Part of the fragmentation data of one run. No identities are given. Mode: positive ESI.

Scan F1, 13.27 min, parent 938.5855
ProductMz | 660.439 | 659.421 | 662.513 | 661.416 | 637.408 | 638.426 | 896.663 | 632.517 | 720.399 | 631.393 | 629.660 | 259.177 | 630.472 | 923.806
intensity | 100 | 72 | 53 | 39 | 23 | 18 | 13 | 7 | 7 | 7 | 6 | 6 | 6 | 6

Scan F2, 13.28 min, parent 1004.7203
ProductMz | 919.339 | 923.204 | 974.726 | 986.680 | 790.861 | 850.788 | 730.413 | 922.231 | 529.308 | 972.344 | 688.541 | 722.371 | 711.451 | 987.726 | 748.001 | 830.695 | 664.361 | 906.168 | 632.680 | 698.824 | 669.260 | 967.343 | 816.763 | 597.203 | 958.727 | 324.232 | 937.168 | 888.707
intensity | 100 | 85 | 81 | 78 | 53 | 51 | 43 | 38 | 30 | 30 | 30 | 28 | 26 | 20 | 18 | 16 | 15 | 14 | 14 | 13 | 13 | 11 | 9 | 8 | 8 | 7 | 7 | 7

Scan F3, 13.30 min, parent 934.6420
ProductMz | 749.578 | 805.393 | 731.410 | 899.637 | 748.929 | 693.360 | 747.708 | 843.580 | 675.456 | 527.331 | 874.578 | 636.601 | 583.357 | 849.329 | 852.526 | 853.222 | 692.717 | 902.355 | 787.444 | 413.205 | 580.661 | 862.578 | 784.491 | 861.139 | 814.434 | 677.584 | 572.365 | 876.443
intensity | 100 | 85 | 64 | 49 | 49 | 42 | 34 | 34 | 27 | 26 | 23 | 18 | 18 | 16 | 15 | 12 | 11 | 11 | 10 | 10 | 8 | 8 | 8 | 7 | 6 | 6 | 6 | 5

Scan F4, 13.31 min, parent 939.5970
ProductMz | 662.448 | 661.405 | 632.395 | 663.500 | 631.535 | 640.415
intensity | 100 | 51 | 13 | 7 | 6 | 5

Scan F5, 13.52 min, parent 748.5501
ProductMz | 522.348 | 184.007 | 494.305 | 504.373 | 730.590 | 476.352 | 521.727
intensity | 100 | 62 | 50 | 43 | 21 | 20 | 6

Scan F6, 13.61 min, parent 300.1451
ProductMz | 283.284 | 282.313 | 268.321 | 198.224 | 180.142 | 269.324 | 246.231 | 216.017 | 232.267 | 244.270 | 83.032 | 99.094 | 242.237
intensity | 100 | 86 | 56 | 13 | 11 | 9 | 8 | 7 | 7 | 6 | 6 | 6 | 5

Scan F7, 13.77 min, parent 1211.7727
ProductMz | 1154.894 | 1150.904 | 1153.724 | 694.806 | 1041.909 | 985.555 | 1078.816 | 1193.993 | 1067.756 | 865.482 | 927.537 | 885.570 | 839.696 | 1175.302 | 850.964 | 1126.418 | 997.460 | 1192.807 | 994.642 | 964.687 | 1176.469 | 792.615 | 1138.875 | 621.243 | 347.395 | 1087.850 | 1095.609 | 559.186
intensity | 100 | 93 | 86 | 79 | 61 | 56 | 49 | 44 | 43 | 41 | 40 | 37 | 35 | 33 | 29 | 24 | 24 | 20 | 19 | 17 | 17 | 16 | 13 | 13 | 13 | 12 | 11 | 11

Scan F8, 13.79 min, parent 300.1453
ProductMz | 282.255 | 283.257 | 273.314 | 255.926 | 69.074 | 145.096 | 243.264 | 231.191 | 97.097 | 232.171 | 215.177
intensity | 100 | 65 | 24 | 9 | 9 | 9 | 7 | 6 | 6 | 6 | 4

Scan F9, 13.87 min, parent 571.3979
ProductMz | 554.669 | 371.288 | 553.929 | 562.995 | 489.334 | 436.951 | 511.258 | 513.686 | 295.206 | 515.311 | 429.235 | 221.181 | 434.856 | 428.411 | 547.547 | 528.185 | 483.527 | 497.653 | 439.379 | 507.162 | 465.731 | 151.099 | 372.428 | 422.435 | 451.867 | 343.339 | 311.359 | 490.499
intensity | 100 | 88 | 83 | 72 | 64 | 61 | 58 | 49 | 47 | 43 | 38 | 33 | 31 | 28 | 27 | 26 | 23 | 22 | 20 | 20 | 20 | 17 | 17 | 15 | 14 | 14 | 13 | 13

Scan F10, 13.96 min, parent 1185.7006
ProductMz | 865.665 | 1127.648 | 1111.431 | 819.379 | 1056.679 | 1163.464 | 1166.883 | 841.244 | 449.230 | 1140.624 | 1168.692 | 1036.441 | 1125.578 | 1000.283 | 943.678 | 1099.800 | 1061.695 | 1167.631 | 942.987 | 1018.447 | 889.360 | 1059.159 | 1106.850 | 1108.689 | 1054.588 | 1100.642 | 1130.100 | 999.447
intensity | 100 | 97 | 66 | 64 | 64 | 53 | 51 | 48 | 47 | 44 | 43 | 40 | 40 | 40 | 36 | 36 | 35 | 32 | 30 | 29 | 28 | 27 | 25 | 25 | 23 | 22 | 19 | 18

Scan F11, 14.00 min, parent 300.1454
ProductMz | 283.259 | 240.255 | 259.167 | 241.232 | 227.285 | 202.245 | 268.313 | 283.914 | 129.097 | 242.271 | 147.954
intensity | 100 | 37 | 28 | 26 | 15 | 10 | 10 | 9 | 8 | 6 | 4

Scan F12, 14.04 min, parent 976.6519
ProductMz | 623.104 | 679.092 | 457.200 | 735.071 | 569.433 | 621.763 | 677.999 | 513.290 | 733.745 | 563.366 | 679.782 | 681.275
intensity | 100 | 57 | 34 | 20 | 20 | 18 | 14 | 11 | 7 | 5 | 4 | 4

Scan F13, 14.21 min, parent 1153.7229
ProductMz | 1109.716 | 1095.327 | 791.667 | 856.560 | 782.646 | 1094.062 | 861.871 | 942.600 | 1003.466 | 1113.226 | 747.442 | 1006.870 | 968.714 | 1134.610 | 663.702 | 564.423 | 1135.463 | 1071.502 | 1069.450 | 785.837 | 751.453 | 804.629 | 746.639 | 1024.149 | 910.532 | 562.098 | 685.675 | 1093.121
intensity | 100 | 44 | 36 | 35 | 34 | 31 | 29 | 26 | 26 | 24 | 24 | 23 | 22 | 21 | 20 | 20 | 20 | 19 | 19 | 18 | 18 | 16 | 15 | 15 | 15 | 13 | 13 | 13

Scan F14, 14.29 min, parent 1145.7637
ProductMz | 1127.536 | 1109.836 | 996.567 | 1085.467 | 1007.739 | 1126.784 | 637.266 | 773.883 | 867.547 | 919.999 | 1089.725 | 886.694 | 1101.943 | 824.574 | 1087.764 | 728.032 | 967.191 | 605.600 | 869.523 | 533.430 | 854.634 | 1060.617 | 1039.670 | 1076.731 | 550.160 | 741.970 | 1029.556 | 1061.431
intensity | 100 | 88 | 63 | 62 | 51 | 49 | 46 | 44 | 43 | 41 | 40 | 38 | 35 | 34 | 34 | 34 | 33 | 30 | 29 | 27 | 26 | 26 | 19 | 18 | 16 | 12 | 12 | 10

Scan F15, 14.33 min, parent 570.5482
ProductMz | 272.280 | 225.195 | 553.438 | 328.385 | 570.544 | 135.076 | 121.039 | 123.162 | 371.348 | 149.073 | 552.421 | 207.264 | 137.106 | 153.033
intensity | 100 | 51 | 26 | 12 | 10 | 10 | 9 | 8 | 8 | 6 | 6 | 6 | 5 | 4

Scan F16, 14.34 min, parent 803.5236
ProductMz | 785.562 | 339.317 | 385.267 | 311.199 | 293.248 | 475.358 | 649.690 | 743.746 | 367.427 | 465.354 | 742.694 | 729.703 | 786.641 | 386.134 | 529.451 | 716.542
intensity | 100 | 72 | 53 | 30 | 21 | 15 | 13 | 12 | 8 | 8 | 5 | 5 | 5 | 5 | 5 | 4

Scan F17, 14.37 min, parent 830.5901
ProductMz | 772.558 | 813.044 | 570.593 | 645.349 | 771.560 | 571.568 | 732.795 | 646.462 | 811.870 | 283.018 | 622.817 | 507.411 | 799.407 | 547.466 | 745.521 | 663.516 | 503.000 | 744.858 | 608.848 | 756.472 | 585.817 | 207.933 | 792.862 | 284.134 | 773.439 | 261.076 | 726.327 | 464.206
intensity | 100 | 68 | 56 | 55 | 53 | 53 | 33 | 24 | 21 | 18 | 18 | 18 | 18 | 16 | 16 | 14 | 14 | 14 | 14 | 13 | 13 | 11 | 11 | 11 | 11 | 11 | 11 | 11

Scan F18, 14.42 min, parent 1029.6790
ProductMz | 961.516 | 971.565 | 944.893 | 969.552 | 921.712 | 1011.171 | 632.806 | 899.762 | 816.018 | 962.822 | 1012.764 | 681.483 | 970.625 | 703.564 | 278.945 | 819.351 | 847.846 | 945.878 | 937.773 | 805.672 | 829.595 | 998.983 | 569.526 | 880.573 | 821.727 | 840.481 | 987.575 | 309.098
intensity | 100 | 84 | 70 | 66 | 44 | 43 | 41 | 41 | 30 | 29 | 28 | 26 | 25 | 24 | 22 | 21 | 21 | 19 | 18 | 16 | 16 | 15 | 15 | 14 | 14 | 13 | 13 | 12

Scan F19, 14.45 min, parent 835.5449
ProductMz | 266.004 | 570.549 | 168.027 | 120.966 | 592.533
intensity | 100 | 26 | 21 | 8 | 5

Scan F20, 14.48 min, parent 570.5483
ProductMz | 272.240 | 225.188 | 254.291 | 135.052 | 553.485 | 137.167 | 121.031 | 123.122 | 151.129 | 207.111 | 552.406
intensity | 100 | 43 | 17 | 12 | 11 | 8 | 7 | 6 | 5 | 4 | 4

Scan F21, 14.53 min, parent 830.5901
ProductMz | 772.732 | 645.557 | 813.751 | 812.921 | 812.107 | 745.512 | 523.844 | 770.553 | 570.589 | 565.757 | 571.543 | 447.384 | 762.539 | 461.423 | 687.569 | 708.820 | 798.808 | 712.653 | 771.599 | 743.656 | 731.746 | 473.311 | 706.415 | 646.209 | 744.646 | 437.282 | 685.381 | 505.178
intensity | 100 | 94 | 69 | 58 | 52 | 50 | 43 | 42 | 41 | 37 | 35 | 26 | 26 | 25 | 24 | 23 | 22 | 22 | 22 | 21 | 20 | 18 | 18 | 16 | 16 | 14 | 14 | 14

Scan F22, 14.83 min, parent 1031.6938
ProductMz | 971.393 | 1014.856 | 1004.484 | 1014.042 | 946.707 | 1002.366 | 914.156 | 915.598 | 853.612 | 972.408 | 913.126 | 683.693 | 995.438 | 970.194 | 895.446 | 767.665 | 629.367 | 855.682 | 358.328 | 723.761 | 571.581 | 735.393 | 283.351 | 911.699 | 734.171 | 391.145 | 869.754 | 553.027
intensity | 100 | 78 | 69 | 60 | 58 | 56 | 49 | 45 | 37 | 36 | 34 | 34 | 33 | 31 | 30 | 28 | 27 | 24 | 21 | 21 | 21 | 21 | 20 | 18 | 16 | 16 | 16 | 12

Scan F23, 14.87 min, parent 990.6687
ProductMz | 471.202 | 583.329 | 527.266 | 219.175 | 563.232 | 639.389 | 695.456 | 675.355 | 205.123 | 637.264 | 392.912 | 388.065 | 787.458 | 419.968 | 142.177 | 861.790 | 500.131 | 874.302 | 619.276 | 822.887 | 663.565 | 436.812 | 861.463 | 238.021 | 159.813 | 164.216 | 191.908
intensity | 100 | 54 | 52 | 42 | 25 | 22 | 17 | 12 | 11 | 11 | 9 | 7 | 7 | 7 | 7 | 7 | 7 | 6 | 6 | 6 | 6 | 6 | 6 | 6 | 6 | 6 | 5

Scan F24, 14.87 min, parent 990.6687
ProductMz | 637.130 | 693.323 | 471.185 | 692.607 | 583.287 | 635.963 | 527.227 | 749.318 | 748.607 | 563.283 | 731.396 | 695.315 | 805.305 | 634.916 | 639.413 | 675.295 | 691.681
intensity | 100 | 43 | 38 | 34 | 23 | 21 | 21 | 18 | 15 | 8 | 7 | 6 | 5 | 5 | 5 | 5 | 4

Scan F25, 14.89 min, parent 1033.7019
ProductMz | 973.534 | 951.467 | 721.239 | 676.937 | 518.469 | 766.685 | 309.214 | 529.251 | 392.843 | 1018.072 | 769.501 | 910.297 | 703.336 | 409.052 | 901.714 | 949.627 | 953.216 | 840.808 | 948.608 | 724.622 | 915.296 | 871.945 | 709.434 | 813.535 | 671.146 | 974.400 | 998.533 | 814.340
intensity | 100 | 61 | 53 | 39 | 38 | 38 | 35 | 33 | 32 | 31 | 30 | 29 | 27 | 27 | 26 | 26 | 26 | 24 | 24 | 22 | 21 | 20 | 19 | 19 | 19 | 18 | 17 | 16

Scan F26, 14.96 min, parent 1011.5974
ProductMz | 953.583 | 926.591 | 955.564 | 951.443 | 954.377 | 929.592 | 733.454 | 981.930 | 891.586 | 895.709
intensity | 100 | 9 | 9 | 9 | 8 | 7 | 6 | 5 | 5 | 4

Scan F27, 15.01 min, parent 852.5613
ProductMz | 286.991 | 184.073 | 765.444 | 799.678
intensity | 100 | 44 | 22 | 4

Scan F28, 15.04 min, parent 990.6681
ProductMz | 637.154 | 693.260 | 527.282 | 471.247 | 583.365 | 749.278 | 692.627 | 636.121 | 748.494 | 691.681 | 563.301 | 731.379 | 879.753 | 635.174 | 695.492 | 905.612 | 619.312
intensity | 100 | 43 | 35 | 35 | 30 | 28 | 19 | 18 | 16 | 8 | 7 | 7 | 7 | 5 | 5 | 5 | 5

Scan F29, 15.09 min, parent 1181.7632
ProductMz | 879.678 | 1123.635 | 1137.175 | 1121.296 | 735.509 | 1139.533 | 1155.113 | 1135.528 | 872.933 | 826.011 | 1164.939 | 813.133 | 793.343 | 955.593 | 1065.577 | 1096.840 | 806.764 | 1087.800 | 825.219 | 587.313 | 795.683 | 323.067 | 1144.597 | 1097.837 | 925.443 | 446.928 | 1007.836 | 899.440
intensity | 100 | 55 | 50 | 43 | 38 | 30 | 29 | 28 | 28 | 27 | 26 | 25 | 24 | 22 | 22 | 21 | 20 | 19 | 19 | 18 | 16 | 16 | 16 | 16 | 15 | 15 | 14 | 14

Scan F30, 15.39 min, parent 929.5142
ProductMz | 286.910 | 665.536 | 647.287 | 911.600 | 625.289
intensity | 100 | 10 | 9 | 5 | 4

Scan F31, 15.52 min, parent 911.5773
ProductMz | 651.530 | 826.561 | 791.617 | 649.568 | 853.579 | 824.704 | 851.530 | 893.583 | 779.563 | 894.640 | 823.537 | 892.766 | 650.494 | 793.408 | 284.992 | 282.937 | 295.320 | 683.377 | 340.339 | 619.607 | 881.588 | 805.631 | 597.428 | 663.443 | 829.558 | 647.343 | 749.582 | 297.260
intensity | 100 | 65 | 40 | 31 | 24 | 20 | 18 | 14 | 12 | 11 | 11 | 11 | 11 | 10 | 10 | 9 | 8 | 8 | 7 | 6 | 6 | 5 | 5 | 5 | 5 | 5 | 4 | 4

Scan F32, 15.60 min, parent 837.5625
ProductMz | 652.631 | 577.564 | 651.555 | 777.481 | 820.539 | 818.739 | 556.348 | 819.643 | 475.429 | 752.751 | 654.917
intensity | 100 | 17 | 15 | 11 | 9 | 8 | 7 | 4 | 4 | 4 | 4

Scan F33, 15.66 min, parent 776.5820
ProductMz | 522.404 | 504.428 | 184.030 | 758.668 | 521.797 | 717.518
intensity | 100 | 61 | 41 | 11 | 8 | 8

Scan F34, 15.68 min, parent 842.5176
ProductMz | 265.975 | 577.575 | 697.528 | 744.703 | 599.583
intensity | 100 | 55 | 20 | 14 | 9

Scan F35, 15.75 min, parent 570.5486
ProductMz | 272.292 | 225.191 | 254.275 | 328.377 | 496.656 | 135.137 | 149.050 | 570.556 | 123.128 | 137.084 | 207.206 | 271.301 | 151.096 | 121.094
intensity | 100 | 46 | 23 | 12 | 12 | 10 | 7 | 7 | 6 | 5 | 5 | 4 | 4 | 4

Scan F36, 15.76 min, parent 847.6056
ProductMz | 509.261 | 662.790 | 459.310 | 565.266 | 788.756 | 735.692 | 506.307 | 604.611 | 765.423 | 659.492 | 749.699 | 746.470 | 829.668 | 745.344 | 463.389 | 828.706 | 505.298 | 787.623 | 478.218 | 283.052 | 676.505 | 265.094 | 601.402 | 539.512 | 627.081 | 367.215 | 759.510 | 784.945
intensity | 100 | 66 | 60 | 31 | 31 | 30 | 30 | 29 | 28 | 26 | 24 | 21 | 20 | 19 | 19 | 17 | 16 | 16 | 15 | 14 | 14 | 12 | 12 | 12 | 11 | 10 | 10 | 10

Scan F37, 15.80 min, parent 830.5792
ProductMz | 743.470 | 812.538 | 571.576 | 748.590 | 645.578 | 744.425 | 266.028 | 772.636 | 570.644 | 771.728 | 745.462 | 475.389 | 813.701 | 725.960 | 749.310 | 184.139 | 770.383 | 390.331 | 732.349 | 205.869 | 567.084 | 687.073 | 674.541 | 300.258 | 795.518 | 541.371 | 576.399 | 806.992
intensity | 100 | 36 | 18 | 18 | 17 | 17 | 17 | 16 | 16 | 14 | 12 | 9 | 9 | 7 | 7 | 6 | 6 | 6 | 6 | 5 | 5 | 5 | 4 | 4 | 4 | 4 | 4 | 4

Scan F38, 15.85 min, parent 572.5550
ProductMz | 273.265 | 272.267 | 225.086 | 226.173 | 274.278 | 255.274 | 497.532 | 135.063 | 137.122 | 498.481 | 227.234 | 328.321 | 123.125 | 121.116 | 207.085 | 136.123 | 122.128 | 149.148 | 163.212 | 555.488 | 554.634 | 125.127 | 256.314 | 153.161
intensity | 100 | 77 | 46 | 35 | 25 | 19 | 12 | 10 | 10 | 8 | 7 | 7 | 6 | 6 | 6 | 6 | 6 | 5 | 5 | 5 | 5 | 5 | 5 | 4

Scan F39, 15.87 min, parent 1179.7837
ProductMz | 1179.801 | 1150.800 | 924.618 | 874.732 | 1143.341 | 609.603 | 852.541 | 1094.718 | 897.635 | 1160.914 | 824.219 | 1021.126 | 1095.458 | 1129.765 | 1031.839 | 498.945 | 909.538 | 660.624 | 875.494 | 370.176 | 592.231 | 908.420 | 894.081 | 772.358 | 858.753 | 1022.985 | 768.712 | 1148.578
intensity | 100 | 98 | 87 | 68 | 67 | 63 | 59 | 57 | 53 | 46 | 44 | 43 | 40 | 39 | 34 | 33 | 32 | 31 | 31 | 29 | 28 | 26 | 23 | 22 | 21 | 21 | 21 | 20

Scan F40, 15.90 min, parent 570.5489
ProductMz | 272.307 | 225.191 | 254.267 | 496.674 | 328.340 | 135.176 | 149.111 | 137.123 | 121.116 | 123.100 | 207.197 | 151.142
intensity | 100 | 43 | 18 | 12 | 10 | 9 | 8 | 6 | 5 | 5 | 5 | 4

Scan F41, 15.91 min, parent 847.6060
ProductMz | 509.355 | 789.497 | 662.557 | 283.108 | 221.979 | 604.652 | 564.777 | 597.637 | 506.343 | 459.349 | 829.721 | 570.605 | 428.513 | 788.405 | 566.413 | 799.809 | 676.488 | 746.488 | 489.206 | 773.649 | 437.005 | 403.244 | 464.432 | 261.252 | 705.518 | 565.668 | 593.114 | 787.591
intensity | 100 | 62 | 42 | 38 | 31 | 27 | 25 | 17 | 16 | 16 | 15 | 15 | 14 | 11 | 11 | 10 | 10 | 10 | 9 | 9 | 8 | 8 | 8 | 8 | 8 | 8 | 7 | 7

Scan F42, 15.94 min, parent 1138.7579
ProductMz | 563.229 | 731.417 | 675.354 | 619.292 | 219.175 | 787.479 | 843.542 | 415.176 | 874.543 | 286.992 | 711.283 | 471.239 | 527.299 | 163.113 | 729.297 | 205.122 | 149.060 | 879.479 | 261.186 | 823.415
intensity | 100 | 84 | 70 | 63 | 43 | 42 | 31 | 18 | 18 | 11 | 10 | 9 | 8 | 7 | 7 | 6 | 5 | 5 | 5 | 5

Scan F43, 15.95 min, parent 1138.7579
ProductMz | 785.057 | 729.271 | 731.490 | 841.328 | 675.438 | 619.332 | 563.278 | 840.225 | 728.076 | 897.362 | 787.571 | 843.622 | 896.261 | 838.905 | 783.278 | 953.531 | 785.950
intensity | 100 | 90 | 68 | 58 | 55 | 36 | 32 | 23 | 22 | 21 | 16 | 12 | 8 | 6 | 5 | 5 | 5

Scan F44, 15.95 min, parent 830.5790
ProductMz | 743.492 | 772.604 | 570.687 | 812.661 | 771.619 | 565.614 | 265.979 | 475.314 | 645.662 | 744.687 | 588.432 | 780.726 | 575.581 | 756.647 | 813.609 | 787.720 | 548.456 | 184.070 | 757.549 | 433.295 | 419.430 | 773.440 | 489.511 | 523.754 | 762.609
intensity | 100 | 79 | 47 | 28 | 16 | 15 | 13 | 12 | 10 | 9 | 9 | 8 | 8 | 7 | 6 | 6 | 6 | 5 | 5 | 5 | 5 | 5 | 5 | 4 | 4

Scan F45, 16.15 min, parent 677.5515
ProductMz | 184.074 | 185.077 | 186.079
intensity | 100 | 29 | 13

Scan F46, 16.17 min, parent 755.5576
ProductMz | 570.549 | 184.074 | 638.451 | 185.078 | 514.459 | 272.297 | 225.222 | 95.086 | 299.259 | 755.568
intensity | 100 | 55 | 10 | 10 | 7 | 7 | 7 | 5 | 4 | 4

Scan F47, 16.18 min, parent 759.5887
ProductMz | 701.600 | 700.576 | 697.576 | 741.668 | 699.577 | 574.074 | 433.245 | 618.468 | 572.642
intensity | 100 | 25 | 19 | 13 | 13 | 8 | 7 | 6 | 5

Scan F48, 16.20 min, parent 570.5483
ProductMz | 272.340 | 225.241 | 328.327 | 496.541 | 135.160 | 121.084 | 123.066 | 149.098 | 207.214
intensity | 100 | 43 | 15 | 11 | 7 | 6 | 5 | 4 | 4

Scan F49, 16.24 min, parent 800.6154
ProductMz | 617.452 | 713.494 | 712.490 | 146.982 | 460.253 | 461.256 | 184.073 | 741.440 | 459.247 | 595.469 | 470.264 | 423.191 | 340.297 | 616.503 | 142.949 | 341.300 | 471.266 | 570.553 | 513.238
intensity | 100 | 100 | 83 | 43 | 28 | 27 | 19 | 17 | 16 | 14 | 13 | 9 | 8 | 7 | 7 | 6 | 5 | 5 | 5

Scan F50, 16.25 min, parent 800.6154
ProductMz | 741.350 | 712.533 | 713.536 | 460.247 | 461.249 | 459.235 | 617.446 | 781.587 | 462.273
intensity | 100 | 84 | 50 | 27 | 23 | 14 | 14 | 7 | 4

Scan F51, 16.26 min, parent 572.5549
ProductMz | 273.294 | 272.247 | 225.224 | 226.184 | 274.266 | 254.288 | 135.047 | 329.351 | 497.536 | 136.081 | 148.991 | 498.531 | 227.252 | 121.078 | 123.164 | 328.347 | 137.145 | 172.138 | 125.151 | 150.134 | 151.141
intensity | 100 | 86 | 49 | 40 | 21 | 19 | 17 | 16 | 12 | 8 | 8 | 8 | 7 | 7 | 7 | 7 | 7 | 4 | 4 | 4 | 4

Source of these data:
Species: Homo sapiens
Mass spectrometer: LTQ Orbitrap Velos
Study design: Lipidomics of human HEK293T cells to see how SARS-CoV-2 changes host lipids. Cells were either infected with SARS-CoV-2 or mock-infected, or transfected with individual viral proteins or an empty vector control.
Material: cells
Strain: HEK293T
Time: 48 h
Treatment: empty vector control (PLVX)
Dataset: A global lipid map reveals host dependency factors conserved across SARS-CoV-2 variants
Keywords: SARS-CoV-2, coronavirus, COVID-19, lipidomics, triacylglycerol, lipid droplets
